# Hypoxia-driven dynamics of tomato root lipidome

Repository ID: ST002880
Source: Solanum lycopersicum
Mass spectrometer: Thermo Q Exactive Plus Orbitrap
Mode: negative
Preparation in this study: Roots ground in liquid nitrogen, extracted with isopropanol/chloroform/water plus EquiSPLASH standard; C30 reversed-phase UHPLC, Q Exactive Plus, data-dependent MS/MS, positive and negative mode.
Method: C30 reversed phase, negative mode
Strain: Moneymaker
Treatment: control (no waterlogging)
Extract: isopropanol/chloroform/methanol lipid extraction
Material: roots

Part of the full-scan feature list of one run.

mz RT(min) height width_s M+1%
112.9873 6.15 1.2e5 12 -
112.9802 6.16 1.2e5 15 -
156.9799 6.17 5.5e5 19 5
113.9875 6.17 3.8e5 47 -
514.1326 6.17 1.5e5 19 44
255.2327 6.17 7.3e4 8 -
398.1610 6.17 6.7e4 10 23
117.9349 6.18 4.3e5 3 -
145.0493 6.22 1.9e5 14 -
113.0231 6.22 1.5e5 12 -
112.9804 6.22 8.9e4 7 -
117.9349 6.23 4.2e5 3 -
115.9594 6.23 6.0e4 7 -
117.9349 6.26 5.0e5 4 -
117.9176 6.26 2.9e5 11 -
134.8934 6.26 3.4e5 3 -
113.9248 6.27 4.4e5 6 -
100.9244 6.27 2.5e5 4 -
115.9151 6.27 7.2e4 8 -
144.9162 6.27 6.3e4 12 -
158.9896 6.29 5.9e4 7 -
112.9451 6.34 8.0e4 8 -
144.8656 6.34 5.9e4 8 -
131.9143 6.38 2.5e5 20 -
596.3930 6.38 8.7e4 10 41
112.9803 6.38 7.5e4 5 -
115.9153 6.38 6.5e4 11 -
113.0229 6.41 1.1e5 8 -
540.1484 6.42 7.6e4 10 40
112.9461 6.43 7.8e4 5 -
146.9222 6.44 1.2e5 7 -
112.9799 6.44 9.6e4 5 -
115.9152 6.44 7.4e4 13 -
381.1736 6.45 2.6e5 10 23
115.9600 6.45 6.8e4 8 -
134.8934 6.46 3.2e5 3 -
100.9244 6.46 3.0e5 4 -
117.9176 6.47 2.9e5 7 -
112.9448 6.48 8.4e4 6 -
144.8651 6.48 6.6e4 6 -
113.9248 6.51 5.1e5 14 -
100.9244 6.51 3.0e5 3 -
301.9039 6.51 6.3e4 24 -
134.8935 6.54 3.5e5 4 -
117.9177 6.54 3.0e5 10 -
115.9597 6.54 7.4e4 5 -
134.8933 6.55 4.5e5 4 -
100.9245 6.55 3.0e5 7 -
134.9205 6.55 1.1e5 63 -
213.9180 6.55 8.7e4 18 12
144.9782 6.55 7.0e4 9 -
131.9143 6.58 2.7e5 6 -
113.9248 6.58 5.1e5 7 -
173.9252 6.58 2.8e5 42 -
144.9166 6.58 8.2e4 21 -
115.9152 6.58 7.4e4 13 -
163.8963 6.60 6.2e4 17 -
257.9084 6.62 2.4e5 29 -
179.8913 6.62 8.1e4 24 -
144.8658 6.62 6.1e4 7 -
566.3462 6.62 5.9e4 13 34
134.8933 6.64 4.3e5 6 -
508.3405 6.65 3.3e5 10 30
131.9143 6.66 2.8e5 7 -
113.9248 6.67 4.9e5 2 -
134.8935 6.67 3.9e5 2 -
142.9278 6.68 5.4e5 6 3
144.9163 6.68 7.4e4 14 -
144.8663 6.68 6.7e4 10 -
145.0858 6.68 6.3e4 180 -
115.9155 6.69 7.3e4 14 -
113.0228 6.70 1.2e5 8 -
142.9280 6.71 5.0e5 3 -
112.9804 6.71 8.4e4 12 -
144.9173 6.72 7.4e4 7 -
144.9778 6.72 6.7e4 20 -
100.9245 6.73 3.1e5 10 9
101.9322 6.73 3.0e5 36 -
144.9282 6.73 8.1e4 54 -
260.8988 6.74 6.4e4 43 -
115.8785 6.75 7.2e4 4 -
117.9177 6.76 3.4e5 19 -
115.9591 6.76 7.8e4 20 -
149.9357 6.77 4.8e5 32 -
112.9449 6.77 1.0e5 6 -
112.9806 6.77 9.1e4 7 -
115.9152 6.77 8.3e4 8 -
158.9896 6.77 7.3e4 15 -
113.9248 6.78 5.5e5 7 -
142.9278 6.78 5.4e5 11 -
130.9277 6.78 1.9e5 13 -
134.9205 6.78 1.1e5 7 -
112.9803 6.78 1.0e5 11 -
115.8794 6.78 7.6e4 5 -
190.9273 6.78 7.0e4 130 -
131.9143 6.82 2.5e5 17 -
113.0232 6.82 1.3e5 6 -
100.9245 6.86 2.9e5 6 -
113.0227 6.86 1.1e5 2 -
112.9801 6.86 9.4e4 4 -
115.9155 6.86 6.7e4 8 -
112.9808 6.89 8.4e4 6 -
144.9165 6.90 7.3e4 7 -
113.9248 6.91 5.3e5 10 -
134.8933 6.91 4.2e5 5 -
121.0281 6.91 1.6e5 24 -
115.9604 6.91 7.2e4 7 -
117.9349 6.92 4.8e5 2 -
112.9457 6.92 1.0e5 9 -
158.9895 6.92 6.5e4 3 -
309.2071 6.93 1.1e5 8 23
144.8667 6.93 6.1e4 10 -
112.9800 6.95 1.2e5 7 -
112.9874 6.95 9.5e4 8 -
414.1715 6.96 2.3e5 17 -
369.1736 6.96 1.0e5 17 -
158.9896 6.96 6.5e4 10 -
113.0231 6.98 1.3e5 6 -
115.9592 6.98 6.4e4 5 13
112.9799 7.00 1.1e5 3 -
112.9443 7.01 6.9e4 6 -
113.9248 7.02 5.1e5 3 -
130.9277 7.02 1.8e5 19 -
144.9166 7.04 7.0e4 13 -
113.9248 7.05 5.3e5 9 -
117.9177 7.05 3.1e5 6 -
100.9245 7.05 2.9e5 6 -
145.0494 7.05 1.9e5 78 -
115.9149 7.05 7.7e4 11 -
115.8791 7.05 7.1e4 3 -
144.8654 7.05 6.1e4 5 -
113.0232 7.08 1.0e5 5 -
117.9176 7.09 2.6e5 2 -
112.9808 7.09 8.5e4 5 -
144.9165 7.09 7.2e4 19 -
115.9151 7.10 7.2e4 13 -
115.9602 7.12 6.3e4 9 -
121.0280 7.13 1.2e5 3 -
115.8789 7.14 7.0e4 9 -
144.8658 7.17 6.4e4 9 -
113.0226 7.18 1.0e5 3 -
144.9779 7.18 5.9e4 6 -
142.9278 7.19 5.2e5 9 -
113.9248 7.19 5.1e5 4 -
605.4059 7.19 3.3e5 7 41
100.9245 7.19 2.9e5 11 -
561.3794 7.19 1.7e5 7 41
115.9591 7.19 6.6e4 6 -
134.8933 7.20 3.7e5 4 -
112.9802 7.20 8.3e4 9 -
130.9276 7.21 1.9e5 4 -
112.9454 7.21 8.5e4 9 -
142.9277 7.23 4.8e5 3 -
113.9248 7.24 4.8e5 3 -
112.9456 7.24 7.0e4 3 -
157.0495 7.25 6.5e4 130 -
131.9143 7.26 2.3e5 8 -
113.0231 7.26 1.1e5 7 -
115.9599 7.26 6.3e4 6 13
144.9787 7.26 6.0e4 11 -
115.9152 7.31 6.7e4 9 -
149.9357 7.32 4.7e5 30 -
100.9245 7.32 2.7e5 7 -
112.9804 7.32 8.4e4 9 -
144.9168 7.32 7.3e4 19 -
115.8795 7.34 6.0e4 5 -
134.8933 7.35 4.0e5 11 -
131.9143 7.37 2.6e5 8 -
130.9276 7.37 2.2e5 18 -
144.9281 7.37 8.1e4 28 -
115.8784 7.37 8.0e4 10 -
142.9278 7.39 5.5e5 9 -
117.9177 7.39 4.1e5 15 -
101.9322 7.39 3.2e5 9 -
605.4059 7.39 2.5e5 20 -
115.9153 7.39 9.0e4 11 -
144.9168 7.39 8.8e4 13 -
112.9805 7.39 8.8e4 8 -
118.9314 7.39 6.4e4 56 -
101.9226 7.40 1.0e5 76 -
115.9598 7.40 7.1e4 8 -
144.9795 7.40 6.7e4 7 -
606.4093 7.43 1.0e5 19 -
113.0229 7.46 1.1e5 7 -
101.9322 7.48 2.6e5 2 -
610.4086 7.48 7.9e4 8 -
144.9172 7.48 7.7e4 3 -
113.0233 7.49 1.1e5 2 -
112.9802 7.49 8.6e4 13 -
100.9244 7.50 3.2e5 3 -
112.9447 7.50 8.3e4 6 -
144.9778 7.54 7.7e4 14 -
128.9272 7.54 6.5e4 30 -
114.9326 7.55 3.5e5 141 -
131.9143 7.55 2.9e5 12 -
134.9205 7.55 1.3e5 69 -
144.9165 7.55 8.6e4 18 -
144.8669 7.55 5.9e4 13 -
112.9451 7.55 8.4e4 12 -
101.9399 7.56 1.6e5 93 -
121.0281 7.56 1.6e5 50 -
144.8653 7.56 7.5e4 13 -
118.9313 7.56 6.3e4 17 -
146.9206 7.58 3.1e5 116 -
115.9150 7.61 9.0e4 6 -
112.9804 7.61 8.4e4 9 -
133.9223 7.61 5.1e5 122 -
149.9357 7.61 4.4e5 17 -
101.9322 7.61 3.7e5 8 -
117.9177 7.61 3.7e5 5 -
100.9245 7.61 3.4e5 2 -
145.0493 7.61 1.8e5 2 -
113.0227 7.61 1.4e5 3 -
118.9350 7.61 9.9e4 112 -
102.9305 7.61 9.4e4 60 -
115.9590 7.61 9.3e4 5 -
115.9157 7.61 7.8e4 3 -
162.8923 7.61 7.6e4 82 -
160.8915 7.61 6.7e4 55 -
145.0494 7.65 1.8e5 2 11
130.9276 7.65 1.8e5 2 -
100.9244 7.66 2.7e5 3 -
134.8935 7.68 3.2e5 3 -
131.9143 7.68 2.4e5 3 -
112.9803 7.68 8.5e4 9 -
113.9248 7.68 4.9e5 5 -
580.3618 7.69 3.3e5 12 39
100.9244 7.70 2.7e5 3 -
522.3562 7.72 3.3e5 9 32
113.0239 7.72 8.0e4 5 -
449.3635 7.72 7.8e4 8 -
117.9177 7.73 3.1e5 4 -
113.0227 7.73 1.1e5 8 -
112.9801 7.74 9.0e4 13 -
144.9797 7.74 5.9e4 4 -
100.9245 7.76 3.0e5 36 9
130.9276 7.76 1.8e5 9 -
115.9151 7.76 7.5e4 10 -
336.8555 7.76 6.6e4 63 -
117.9177 7.77 3.0e5 22 -
112.9808 7.77 8.2e4 7 -
113.9248 7.78 5.0e5 9 -
115.9153 7.78 7.1e4 14 -
131.0700 7.79 5.9e4 73 -
734.4766 7.80 7.8e4 6 60
176.9122 7.80 6.8e4 2 -
115.8790 7.81 6.7e4 20 -
142.9278 7.88 5.4e5 10 -
144.9166 7.88 7.7e4 14 -
115.9155 7.88 7.1e4 8 -
113.0234 7.90 1.0e5 2 -
115.9604 7.90 6.1e4 8 -
149.9357 7.93 4.2e5 22 -
530.4061 7.93 2.5e5 6 35
327.2904 7.93 1.2e5 8 23
644.3835 7.93 1.1e5 6 41
210.9158 7.93 8.8e4 127 -
840.5396 7.93 7.7e4 26 -
598.3937 7.94 1.2e5 7 43
112.9454 7.94 9.4e4 9 -
113.0228 7.98 1.2e5 3 -
115.9592 7.98 6.5e4 10 -
213.9100 7.99 1.5e5 111 -
112.9802 8.01 1.1e5 11 -
115.9150 8.01 8.0e4 10 -
157.0495 8.01 6.1e4 82 -
669.4582 8.02 6.0e4 7 49
134.8933 8.03 3.9e5 6 -
134.9205 8.03 9.3e4 3 -
145.0494 8.04 1.9e5 39 -
115.9605 8.04 5.9e4 7 -
113.9248 8.05 4.7e5 3 -
134.8934 8.05 3.8e5 3 -
131.9143 8.05 2.6e5 2 -
144.9167 8.05 8.1e4 12 -
113.0230 8.06 1.1e5 2 -
144.9165 8.07 7.0e4 13 -
131.9143 8.09 2.3e5 29 -
130.9277 8.09 1.7e5 19 -
115.9153 8.09 6.9e4 20 -
134.9205 8.10 1.1e5 20 -
158.9896 8.10 6.8e4 29 -
115.9158 8.10 6.8e4 4 -
144.8659 8.10 6.1e4 10 -
112.9802 8.11 1.2e5 10 -
399.3478 8.12 8.7e4 11 38
112.9803 8.15 1.3e5 7 -
113.9875 8.16 4.2e5 16 -
428.1869 8.16 3.6e5 13 29
383.1894 8.16 2.1e5 12 18
113.0227 8.16 1.7e5 6 -
112.9804 8.16 1.4e5 4 -
121.0281 8.16 1.4e5 14 -
542.1642 8.16 7.4e4 11 -
158.9674 8.16 6.0e4 12 -
752.4870 8.17 5.9e4 21 -
112.9449 8.21 1.3e5 5 -
112.9892 8.24 1.1e5 8 -
130.9277 8.25 1.5e5 13 -
248.9602 8.27 1.2e5 13 -
112.9802 8.27 1.4e5 13 -
158.9896 8.27 1.0e5 63 -
113.9875 8.28 4.5e5 50 -
118.9228 8.28 2.8e5 12 -
593.4058 8.28 1.4e5 7 40
112.9456 8.28 1.4e5 12 -
115.9153 8.28 5.9e4 17 -
156.9799 8.29 5.0e5 52 -
134.8933 8.29 3.3e5 10 -
158.9675 8.29 6.6e4 12 -
953.5478 8.31 6.8e4 7 56
158.9812 8.32 6.3e4 24 -
118.9253 8.33 1.3e5 13 -
100.9245 8.34 2.0e5 12 -
837.4825 8.34 7.0e4 9 -
137.0232 8.40 6.9e4 80 -
113.0238 8.41 1.0e5 2 -
113.0228 8.44 1.4e5 4 -
149.9357 8.44 4.1e5 48 -
142.9277 8.44 3.2e5 4 -
130.9277 8.44 1.2e5 10 -
112.9805 8.44 1.2e5 14 -
146.9222 8.44 1.2e5 29 -
624.4245 8.46 3.0e5 11 33
261.9140 8.46 7.1e4 26 -
112.9800 8.50 9.6e4 3 -
117.9350 8.51 3.4e5 6 -
619.4214 8.55 2.5e5 18 42
117.9351 8.55 5.0e5 3 -
399.3477 8.55 6.8e4 8 24
100.9245 8.57 2.2e5 4 -
194.0814 8.57 7.7e4 170 -
117.9349 8.59 5.3e5 9 -
113.0233 8.59 1.5e5 8 -
134.8933 8.60 3.1e5 6 -
130.9277 8.60 1.6e5 9 -
112.9802 8.60 1.3e5 13 -
837.4827 8.61 2.4e5 5 51
853.4871 8.64 5.1e5 6 44
131.9143 8.65 2.3e5 7 -
102.9304 8.67 6.6e4 13 -
117.9177 8.67 2.6e5 32 -
259.9005 8.67 1.5e5 31 -
256.9061 8.67 8.6e4 28 -
115.9150 8.67 6.0e4 16 -
142.9277 8.68 4.2e5 5 -
118.9227 8.68 4.0e5 3 -
112.9445 8.68 1.2e5 3 -
113.9248 8.69 4.3e5 18 -
134.8933 8.69 3.3e5 3 -
113.0227 8.69 1.7e5 3 -
112.9804 8.69 1.4e5 13 -
342.8547 8.69 7.6e4 30 -
115.9592 8.69 5.9e4 8 -
594.3777 8.70 2.2e5 11 -
173.9252 8.70 2.0e5 55 -
113.9248 8.72 4.4e5 7 -
142.9277 8.72 4.1e5 3 -
595.3811 8.72 7.3e4 11 24
113.0226 8.76 1.5e5 2 -
633.4370 8.76 1.1e5 7 36
142.9278 8.79 4.2e5 7 3
112.9803 8.79 1.4e5 14 -
112.9443 8.79 1.1e5 3 -
160.9344 8.79 9.1e4 30 -
336.8555 8.79 8.1e4 29 -
117.9177 8.80 2.9e5 7 -
100.9245 8.80 2.5e5 14 -
101.9322 8.80 2.3e5 18 -
134.8933 8.83 3.1e5 10 -
303.8984 8.83 2.5e5 27 27
213.9100 8.83 1.3e5 40 -
201.8583 8.83 6.3e4 29 -
100.9245 8.84 2.4e5 14 -
144.9282 8.84 6.3e4 42 -
156.8937 8.84 5.9e4 23 -
199.8503 8.85 1.9e5 26 -
131.9143 8.86 2.1e5 17 -
257.9084 8.86 1.4e5 26 -
113.0238 8.86 1.1e5 5 -
608.3932 8.86 6.3e4 7 39
142.9277 8.87 4.1e5 2 -
118.9228 8.87 4.1e5 14 -
113.9248 8.87 4.0e5 5 -
210.9158 8.87 7.3e4 31 -
157.0495 8.87 6.3e4 19 -
417.8756 8.87 6.1e4 22 41
142.9278 8.90 4.1e5 3 -
146.9206 8.91 2.0e5 47 -
117.9349 8.92 5.6e5 9 -
130.9277 8.92 1.6e5 13 -
115.9152 8.92 6.2e4 12 -
156.9799 8.92 3.3e5 8 -
200.8581 8.92 2.6e5 30 -
112.9805 8.92 1.4e5 12 -
341.3060 8.92 7.3e4 11 -
142.9281 8.95 3.7e5 4 -
113.0225 8.95 1.5e5 7 -
112.9465 8.95 6.1e4 3 -
118.9228 8.98 3.8e5 10 -
